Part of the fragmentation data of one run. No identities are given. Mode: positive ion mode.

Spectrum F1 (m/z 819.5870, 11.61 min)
184.071 | 100%;
633.574 | 46%;
634.577 | 30%;
185.074 | 15%;
186.077 | 8%;
635.581 | 5%;
121.100 | 4%;
265.251 | 4%;
109.099 | 4%;
380.317 | 4%;
339.286 | 3%;
369.332 | 3%;
341.302 | 3%;
125.136 | 3%;
631.554 | 3%;
636.581 | 3%;
353.285 | 3%;
204.081 | 2%

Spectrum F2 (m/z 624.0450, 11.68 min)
622.040 | 100%;
540.014 | 13%;
477.997 | 6%;
558.024 | 5%;
393.977 | 4%;
476.001 | 4%;
624.045 | 3%;
455.994 | 3%;
541.018 | 3%;
415.981 | 3%;
413.984 | 2%

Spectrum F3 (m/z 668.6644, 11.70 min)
622.036 | 100%;
282.283 | 50%;
300.295 | 47%;
253.273 | 21%;
301.295 | 20%;
318.305 | 20%;
623.049 | 19%;
270.283 | 18%;
283.283 | 18%;
222.179 | 11%;
668.667 | 11%;
314.312 | 11%;
468.751 | 11%;
185.008 | 11%;
229.076 | 11%;
624.040 | 10%;
558.019 | 10%;
173.096 | 10%

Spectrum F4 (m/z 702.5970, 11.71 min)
184.076 | 100%;
522.534 | 39%;
284.296 | 13%;
266.289 | 12%;
523.543 | 9%;
540.543 | 8%;
256.264 | 8%;
125.000 | 6%;
541.550 | 6%;
264.276 | 6%;
313.279 | 6%;
285.306 | 6%;
504.515 | 5%;
339.308 | 5%;
303.312 | 4%;
109.104 | 4%;
340.294 | 4%;
185.079 | 4%

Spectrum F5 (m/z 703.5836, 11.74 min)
184.075 | 100%;
522.530 | 19%;
284.296 | 12%;
523.529 | 9%;
540.538 | 8%;
185.076 | 8%;
266.289 | 7%;
313.277 | 7%;
256.262 | 5%;
125.001 | 5%;
541.539 | 5%;
364.264 | 4%;
285.299 | 4%;
155.010 | 4%;
166.062 | 4%;
302.310 | 3%;
217.160 | 3%;
179.115 | 3%

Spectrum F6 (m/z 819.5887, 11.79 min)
184.072 | 100%;
633.576 | 48%;
634.582 | 19%;
185.076 | 16%;
352.282 | 7%;
635.584 | 6%;
186.076 | 6%;
121.099 | 5%;
124.999 | 4%;
149.134 | 4%;
109.098 | 4%;
111.115 | 4%;
631.561 | 4%;
95.085 | 3%;
187.082 | 3%;
264.268 | 3%;
632.573 | 3%;
242.042 | 3%

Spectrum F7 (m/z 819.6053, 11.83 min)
184.076 | 100%;
633.594 | 40%;
634.594 | 21%;
185.079 | 12%;
631.576 | 7%;
635.603 | 4%;
633.661 | 4%;
264.273 | 3%;
632.580 | 3%;
109.102 | 3%;
186.080 | 3%;
352.290 | 3%;
95.088 | 3%;
121.105 | 2%;
382.345 | 2%;
370.347 | 2%;
816.645 | 2%;
265.259 | 2%

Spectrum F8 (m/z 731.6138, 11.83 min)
184.076 | 100%;
339.295 | 11%;
185.079 | 10%;
392.300 | 4%;
340.297 | 4%;
523.482 | 4%;
549.499 | 4%;
545.456 | 4%;
731.605 | 3%;
591.585 | 3%;
146.982 | 3%;
125.001 | 3%;
109.099 | 3%;
546.455 | 3%;
367.318 | 2%;
341.305 | 2%;
162.142 | 2%;
319.287 | 2%

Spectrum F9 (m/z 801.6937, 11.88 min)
184.076 | 100%;
185.079 | 14%;
659.605 | 10%;
125.002 | 5%;
660.609 | 4%;
662.636 | 3%;
195.004 | 3%;
605.555 | 3%;
599.521 | 3%;
146.984 | 3%;
264.275 | 3%;
339.298 | 3%;
339.186 | 2%;
186.082 | 2%;
149.132 | 2%;
606.558 | 2%;
745.498 | 2%

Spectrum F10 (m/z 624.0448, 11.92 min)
622.040 | 100%;
540.015 | 12%;
477.997 | 6%;
393.977 | 5%;
558.025 | 5%;
415.980 | 3%;
455.995 | 3%;
476.001 | 3%;
624.045 | 3%;
413.984 | 2%

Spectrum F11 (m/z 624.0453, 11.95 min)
622.041 | 100%;
540.016 | 14%;
477.998 | 7%;
558.026 | 5%;
455.994 | 4%;
393.978 | 4%;
476.003 | 3%;
624.049 | 3%;
413.984 | 3%;
415.979 | 3%;
541.018 | 2%;
331.961 | 2%

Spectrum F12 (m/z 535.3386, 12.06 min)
535.339 | 100%;
276.123 | 9%;
533.498 | 9%;
234.947 | 8%;
255.986 | 8%;
270.959 | 8%;
533.354 | 8%;
133.013 | 8%;
331.998 | 8%;
427.368 | 8%;
234.925 | 8%;
271.958 | 8%;
310.241 | 8%;
109.104 | 8%;
310.314 | 7%;
458.301 | 7%;
285.984 | 7%;
179.038 | 7%

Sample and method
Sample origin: Homo sapiens
Instrument: maXis
Study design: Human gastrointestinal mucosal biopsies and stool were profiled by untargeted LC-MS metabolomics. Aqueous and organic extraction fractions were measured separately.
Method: organic extract, maXis
Material: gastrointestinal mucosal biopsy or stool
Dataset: Human dataset
